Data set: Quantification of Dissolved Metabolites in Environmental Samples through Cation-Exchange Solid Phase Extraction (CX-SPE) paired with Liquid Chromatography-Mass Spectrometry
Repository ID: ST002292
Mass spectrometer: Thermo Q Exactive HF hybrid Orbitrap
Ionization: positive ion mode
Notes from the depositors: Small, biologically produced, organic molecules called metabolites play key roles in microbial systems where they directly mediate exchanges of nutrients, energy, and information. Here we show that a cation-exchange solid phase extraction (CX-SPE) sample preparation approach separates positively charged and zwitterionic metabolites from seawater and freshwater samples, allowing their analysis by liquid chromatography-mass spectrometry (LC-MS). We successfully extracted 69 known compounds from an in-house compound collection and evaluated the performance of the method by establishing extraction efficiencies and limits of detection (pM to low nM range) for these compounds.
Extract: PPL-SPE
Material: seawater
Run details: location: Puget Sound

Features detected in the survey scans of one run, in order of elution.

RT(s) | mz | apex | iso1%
358 | 165.139 | 1.9e4 | -
359 | 220.169 | 2.0e4 | -
359 | 123.041 | 2.0e4 | -
359 | 218.211 | 1.9e4 | -
360 | 97.084 | 8.1e4 | -
360 | 140.068 | 2.6e4 | -
360 | 297.049 | 2.3e4 | -
360 | 209.013 | 1.9e4 | -
360 | 105.034 | 1.8e4 | -
361 | 445.383 | 4.3e4 | -
361 | 196.083 | 4.0e4 | -
361 | 126.077 | 3.5e4 | -
361 | 179.118 | 2.2e4 | -
361 | 180.113 | 2.2e4 | -
361 | 178.986 | 2.0e4 | -
361 | 316.175 | 1.8e4 | -
362 | 139.073 | 2.6e4 | -
362 | 150.091 | 1.9e4 | -
363 | 200.134 | 1.0e5 | -
363 | 98.091 | 2.7e4 | -
364 | 308.197 | 2.1e4 | -
365 | 164.093 | 2.5e4 | -
365 | 143.078 | 2.2e4 | -
365 | 286.201 | 2.1e4 | -
366 | 138.055 | 1.2e5 | -
366 | 132.056 | 2.1e4 | -
366 | 339.264 | 1.9e4 | -
367 | 312.041 | 2.1e4 | -
367 | 217.089 | 1.8e4 | -
368 | 126.077 | 3.2e4 | -
369 | 89.060 | 2.3e4 | -
369 | 140.107 | 2.3e4 | -
369 | 240.233 | 1.9e4 | -
369 | 298.177 | 1.8e4 | -
369 | 381.109 | 1.8e4 | -
369 | 65.027 | 6.0e4 | -
370 | 150.128 | 2.7e4 | -
370 | 217.107 | 2.0e4 | -
371 | 143.118 | 2.7e4 | -
371 | 512.504 | 2.5e4 | -
